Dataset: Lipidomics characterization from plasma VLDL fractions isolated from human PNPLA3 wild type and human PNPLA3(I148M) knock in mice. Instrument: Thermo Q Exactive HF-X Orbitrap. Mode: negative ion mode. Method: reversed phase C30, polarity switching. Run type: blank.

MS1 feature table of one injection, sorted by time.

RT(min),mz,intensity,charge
23.50,727.6487,1.4e5,-
23.50,213.0991,1.4e5,-
23.50,1020.0327,1.1e5,-
23.51,380.9771,1.3e5,-
23.51,715.6151,1.3e5,-
23.51,642.5994,1.1e5,-
23.53,378.9188,1.3e5,-
23.53,1239.1313,1.2e5,-
23.53,1042.0919,1.2e5,-
23.54,236.1056,2.0e5,-
23.54,1014.0613,2.0e5,-
23.54,317.0968,1.5e5,-
23.54,788.8336,1.5e5,-
23.54,247.9801,1.1e5,-
23.54,315.0820,1.1e5,-
23.56,959.0011,2.2e5,-
23.56,238.9319,2.1e5,-
23.56,714.6251,1.9e5,-
23.56,233.9308,1.8e5,-
23.56,294.1794,1.6e5,-
23.56,344.0910,1.4e5,-
23.56,931.9428,1.4e5,-
23.56,313.0468,1.4e5,-
23.56,384.0832,1.3e5,-
23.56,1144.9655,1.2e5,-
23.56,1029.0794,1.1e5,-
23.56,294.9525,1.1e5,-
23.56,504.8780,1.1e5,-
23.56,1072.9479,9.7e4,-
23.57,1029.8747,2.2e5,-
23.57,241.1444,9.4e4,-
23.59,325.1845,2.3e5,-
23.59,961.9543,1.7e5,-
23.59,1266.1612,1.5e5,-
23.59,345.2639,1.4e5,-
23.59,402.9849,1.2e5,-
23.60,237.0758,2.1e5,-
23.60,511.4367,1.5e5,-
23.60,774.8172,1.3e5,-
23.60,284.9431,1.2e5,-
23.60,472.9117,1.2e5,-
23.60,301.5257,1.1e5,-
23.61,719.5881,1.6e5,-
23.61,204.9700,1.6e5,-
23.61,273.1206,1.4e5,-
23.61,665.6275,1.4e5,-
23.61,333.9386,1.2e5,-
23.61,202.9288,9.3e4,-
23.63,637.5962,2.1e5,-
23.63,903.9125,1.8e5,-
23.63,721.6921,1.5e5,-
23.63,1212.1029,1.2e5,-
23.63,282.0983,1.1e5,-
23.64,230.0977,1.8e5,-
23.64,215.1650,1.1e5,-
23.66,987.0322,1.6e5,-
23.66,1184.0705,1.6e5,-
23.66,572.8226,1.3e5,-
23.66,264.9345,1.3e5,-
23.66,386.1300,1.2e5,-
23.66,247.7953,1.2e5,-
23.66,992.0029,1.2e5,-
23.67,221.9994,1.2e5,-
23.67,373.2951,1.1e5,-
23.67,365.1351,1.1e5,-
23.69,979.9655,1.8e5,-
23.69,371.1690,1.4e5,-
23.69,558.5026,1.2e5,-
23.70,224.8597,2.5e5,-
23.70,1001.0486,1.5e5,-
23.70,763.6062,1.4e5,-
23.70,1020.0344,1.4e5,-
23.70,805.8008,1.4e5,-
23.70,627.5829,1.3e5,-
23.70,727.6492,1.2e5,-
23.72,986.0290,2.3e5,-
23.72,642.5995,1.3e5,-
23.72,1012.8766,1.3e5,-
23.73,329.1585,1.6e5,-
23.73,964.9745,1.5e5,-
23.73,721.7090,1.4e5,-
23.74,500.9070,1.9e5,-
23.74,614.5664,1.6e5,-
23.74,908.9131,1.3e5,-
23.74,237.0875,1.2e5,-
23.74,444.9735,1.2e5,-
23.74,262.9897,1.1e5,-
23.74,760.8013,9.9e4,-
23.74,480.9585,9.0e4,-
23.76,515.4572,9.5e4,-
23.77,936.9428,1.7e5,-
23.77,748.6204,1.6e5,-
23.77,269.1400,1.6e5,-
23.77,314.1090,1.4e5,-
23.77,774.8175,1.4e5,-
23.77,1257.0891,1.2e5,-
23.77,655.6151,1.1e5,-
23.77,345.2636,9.1e4,-
23.79,566.5605,2.1e5,-
23.79,506.8725,1.9e5,-
23.79,1048.0650,1.1e5,-
23.80,454.4357,2.3e5,-
23.80,931.9441,1.6e5,-
23.80,297.1533,1.3e5,-
23.80,879.8738,1.3e5,-
23.80,878.8640,1.3e5,-
23.80,262.1237,1.2e5,-
23.80,264.9343,1.1e5,-
23.82,793.6302,2.1e5,-
23.82,1165.9879,2.0e5,-
23.82,469.4268,1.9e5,-
23.82,665.6275,1.4e5,-
23.82,749.7410,9.7e4,-
23.83,586.5352,1.7e5,-
23.83,292.0905,1.6e5,-
23.83,274.9768,1.1e5,-
23.85,245.9890,1.6e5,-
23.85,486.9519,1.4e5,-
23.85,462.3238,1.3e5,-
23.85,421.9426,1.0e5,-
23.86,727.6486,1.4e5,-
23.86,508.8945,1.3e5,-
23.86,1229.0574,1.2e5,-
23.87,610.5682,1.5e5,-
23.87,213.0991,1.4e5,-
23.89,285.9675,1.4e5,-
23.90,916.9536,2.1e5,-
23.90,905.8909,2.0e5,-
23.90,848.8529,1.6e5,-
23.90,278.1110,1.5e5,-
23.90,715.6140,1.2e5,-
23.90,373.2949,1.2e5,-
23.90,201.1131,1.2e5,-
23.90,294.9529,9.8e4,-
23.92,809.7868,2.2e5,-
23.92,232.9317,1.5e5,-
23.92,300.9761,1.4e5,-
23.92,515.4574,1.4e5,-
23.92,639.6242,1.2e5,-
23.92,276.1038,1.2e5,-
23.93,829.8764,1.9e5,-
23.93,522.9113,1.7e5,-
23.93,426.9853,1.7e5,-
23.93,1028.0759,1.6e5,-
23.93,386.1302,1.5e5,-
23.93,761.6068,1.4e5,-
23.93,467.9483,1.4e5,-
23.93,951.9333,1.2e5,-
23.93,698.6619,9.2e4,-
23.95,249.2130,2.4e5,-
23.95,798.6078,2.0e5,-
23.95,992.0013,1.7e5,-
23.95,384.0835,1.7e5,-
23.95,427.1562,1.4e5,-
23.95,300.0817,1.3e5,-
23.96,301.1155,1.9e5,-
23.96,344.0909,1.7e5,-
23.96,494.8533,1.3e5,-
23.96,788.8324,1.3e5,-
23.98,588.8357,1.7e5,-
23.98,262.9895,1.1e5,-
23.98,334.9976,9.6e4,-
23.99,944.9850,2.5e5,-
23.99,542.8558,1.6e5,-
24.00,247.9800,1.7e5,-
24.00,693.6800,1.7e5,-
24.00,236.9300,1.2e5,-
24.00,906.8954,1.1e5,-
24.02,665.6490,2.4e5,-
24.02,670.6304,1.7e5,-
24.02,976.9724,1.6e5,-
24.02,204.9701,1.3e5,-
24.02,456.4147,1.3e5,-
24.02,318.0857,1.2e5,-
24.02,315.1032,1.2e5,-
24.02,255.1098,1.1e5,-
24.03,792.7911,1.8e5,-
24.03,267.0105,1.0e5,-
24.05,554.5055,2.1e5,-
24.05,314.1090,1.5e5,-
24.05,394.9762,1.3e5,-
24.06,1014.0607,1.8e5,-
24.06,239.1293,1.1e5,-
24.08,908.9114,2.0e5,-
24.08,973.0165,1.9e5,-
24.08,815.8615,1.7e5,-
24.08,243.1173,1.4e5,-
24.08,317.0967,1.3e5,-
24.08,257.1257,1.1e5,-
24.08,250.9807,1.1e5,-
24.09,865.8494,1.8e5,-
24.09,264.9345,1.4e5,-
24.09,526.4549,1.3e5,-
24.09,511.4556,1.1e5,-
24.09,229.1805,9.8e4,-
24.11,745.7821,1.5e5,-
24.11,748.6209,1.5e5,-
24.11,771.9665,9.6e4,-
24.12,248.9373,2.4e5,-
24.12,1020.0326,1.2e5,-
24.12,371.1688,1.2e5,-
24.13,224.8631,2.5e5,-
24.13,399.9602,1.9e5,-
24.13,249.1497,1.7e5,-
24.13,378.9188,1.6e5,-
24.13,241.0947,1.4e5,-
24.13,317.2321,1.4e5,-
24.13,384.0835,1.3e5,-
24.13,774.8170,1.2e5,-
24.13,1057.1088,1.0e5,-
24.15,218.0781,1.9e5,-
24.15,936.9447,1.5e5,-
24.15,877.8593,1.5e5,-
24.15,843.8925,1.3e5,-
24.15,300.0813,1.2e5,-
24.15,893.8815,1.2e5,-
24.15,373.2948,1.1e5,-
24.15,215.1283,9.2e4,-
24.16,1028.0752,1.8e5,-
24.16,1239.1319,1.2e5,-
24.16,504.8786,9.0e4,-
24.18,904.9165,1.4e5,-
24.18,1012.8756,1.4e5,-
24.18,763.6057,1.4e5,-
24.18,625.6052,1.3e5,-
24.19,821.7961,2.4e5,-
24.19,875.8803,2.0e5,-
24.19,442.8949,1.9e5,-
24.19,1200.0240,1.9e5,-
24.19,1966.9306,1.7e5,-
24.19,609.5871,1.7e5,-
24.19,719.5879,1.5e5,-
24.19,1144.9645,1.5e5,-
24.19,358.0868,1.4e5,-
24.19,979.9648,1.3e5,-
24.19,248.8302,1.3e5,-
24.19,369.3379,1.0e5,-
24.21,466.9449,1.7e5,-
24.21,250.1596,1.4e5,-
24.21,315.0820,1.3e5,-
24.21,486.9522,1.1e5,-
24.21,262.1238,1.1e5,-
24.21,777.7682,1.0e5,-
24.22,224.8591,2.5e5,-
24.22,710.6476,2.3e5,-
24.22,948.9407,2.0e5,-
24.22,229.0507,1.6e5,-
24.22,548.8832,1.2e5,-
24.24,933.9235,1.5e5,-
24.24,655.6147,1.5e5,-
24.24,639.6243,1.4e5,-
24.24,1042.9169,1.2e5,-
24.24,399.1508,9.5e4,-
24.25,221.1544,2.1e5,-
24.25,1001.0480,1.8e5,-
24.25,384.9493,1.2e5,-
24.25,590.8317,1.2e5,-
24.25,1212.1010,1.1e5,-
24.25,773.6429,1.1e5,-
24.26,757.6478,1.3e5,-
24.26,315.1426,1.0e5,-
24.26,566.8927,1.0e5,-
24.28,369.1031,2.0e5,-
24.28,595.5290,1.2e5,-
24.29,244.0555,2.1e5,-
24.29,865.8498,1.7e5,-
24.29,665.6272,1.5e5,-
24.29,400.1088,1.0e5,-
24.31,201.1130,1.4e5,-
24.31,1238.1291,1.3e5,-
24.31,1257.0884,1.3e5,-
24.31,280.9669,1.2e5,-
24.32,367.1352,2.2e5,-
24.32,975.9685,1.7e5,-
24.32,365.1351,1.3e5,-
24.32,802.8476,1.1e5,-
24.32,212.9878,9.9e4,-
24.34,793.6302,1.8e5,-
24.34,614.5672,1.7e5,-
24.34,1157.0401,1.5e5,-
24.34,284.9430,1.4e5,-
24.34,556.8715,1.3e5,-
24.35,355.0872,2.5e5,-
24.35,515.4565,2.1e5,-
24.35,987.0324,1.6e5,-
24.35,371.1688,1.4e5,-
24.35,317.0970,1.4e5,-
24.35,833.8314,1.4e5,-
24.35,289.2006,1.3e5,-
24.35,273.1205,1.2e5,-
24.35,693.6803,1.1e5,-
24.35,427.1568,1.0e5,-
24.37,250.9807,1.2e5,-
24.38,543.4875,1.7e5,-
24.38,510.8827,1.1e5,-
24.39,1143.9615,2.0e5,-
24.39,294.1794,1.8e5,-
24.39,637.6185,1.8e5,-
24.39,490.8591,1.6e5,-
24.39,462.3235,1.3e5,-
24.39,586.5353,1.2e5,-
24.39,361.1487,1.1e5,-
24.39,761.6063,1.0e5,-
24.39,448.9681,8.0e4,-
24.41,384.0834,1.6e5,-
24.41,426.4043,1.4e5,-
24.42,443.3734,2.3e5,-
24.42,876.8853,1.4e5,-
24.42,542.8555,1.3e5,-
24.42,805.8008,1.3e5,-
24.42,213.0991,1.3e5,-
24.42,255.1096,1.3e5,-
24.42,375.1644,1.0e5,-
24.42,1021.0380,1.0e5,-
24.44,508.8938,1.6e5,-
24.44,358.0868,1.5e5,-
24.44,748.6208,1.4e5,-
24.44,1239.1342,1.2e5,-
24.44,244.1068,1.2e5,-
24.44,201.1493,1.0e5,-
24.44,253.0891,9.7e4,-
24.45,468.4511,2.5e5,-
24.45,1071.9458,2.0e5,-
24.45,526.4746,2.0e5,-
24.45,1041.9124,1.9e5,-
24.45,1184.0719,1.7e5,-
24.45,627.5822,1.5e5,-
24.45,249.1186,1.4e5,-
24.45,485.1620,1.4e5,-
24.45,843.8925,1.1e5,-
24.45,526.4543,1.1e5,-
24.45,951.9335,9.6e4,-
24.47,930.9699,2.0e5,-
24.47,665.6491,1.7e5,-
24.47,466.9450,1.7e5,-
24.47,314.1091,1.6e5,-
24.47,581.5128,1.4e5,-
24.47,1144.9641,1.2e5,-
24.47,243.1963,1.2e5,-
24.47,964.9745,1.2e5,-
24.47,685.5899,1.2e5,-
24.47,558.5025,1.0e5,-
24.47,504.8776,9.8e4,-
24.48,246.9775,1.5e5,-
24.48,490.9628,1.2e5,-
24.50,637.5963,2.0e5,-
24.50,236.9299,1.5e5,-
24.50,371.1688,1.4e5,-
24.50,1285.1171,1.1e5,-
24.50,281.9435,9.9e4,-
24.51,829.8769,2.0e5,-
24.51,801.8452,1.9e5,-
24.51,815.8611,1.7e5,-
24.51,1015.0648,1.2e5,-
24.51,642.5978,1.2e5,-
24.51,269.1400,1.2e5,-
24.51,294.9531,1.0e5,-
24.51,230.0414,9.1e4,-
24.52,285.9675,1.8e5,-
24.52,472.9111,1.7e5,-
24.52,905.8904,1.4e5,-
24.52,278.1109,1.4e5,-
24.52,300.0816,1.4e5,-
24.52,584.8415,1.4e5,-
24.52,511.4551,1.2e5,-
24.54,1029.8743,1.9e5,-
24.54,317.2320,1.6e5,-
24.54,877.8597,1.6e5,-
24.54,1165.9884,1.4e5,-
24.54,247.7952,1.3e5,-
24.54,277.1444,1.1e5,-
24.55,1210.0989,2.0e5,-
24.55,394.9764,1.7e5,-
24.55,556.8713,1.4e5,-
24.55,508.8686,1.3e5,-
24.55,936.9428,1.1e5,-
24.55,483.4250,1.1e5,-
24.57,875.8810,1.8e5,-
24.57,490.8592,1.6e5,-
24.57,300.9759,1.6e5,-
24.57,665.6498,1.5e5,-
24.57,201.1130,1.1e5,-
24.58,440.4196,2.2e5,-
24.58,287.0697,1.4e5,-
24.58,639.6244,1.2e5,-
24.60,294.1792,1.6e5,-
24.60,822.8001,1.5e5,-
24.60,494.8532,1.5e5,-
24.60,1184.0718,1.3e5,-
24.61,745.7816,1.1e5,-
24.63,757.6480,2.4e5,-
24.63,467.9483,1.8e5,-
24.63,1256.0854,1.3e5,-
24.63,317.0968,1.3e5,-
24.63,430.9746,1.1e5,-
24.64,973.0165,1.9e5,-
24.64,599.5511,1.6e5,-
24.64,637.6187,1.3e5,-
24.64,255.1098,1.3e5,-
24.64,314.1088,1.2e5,-
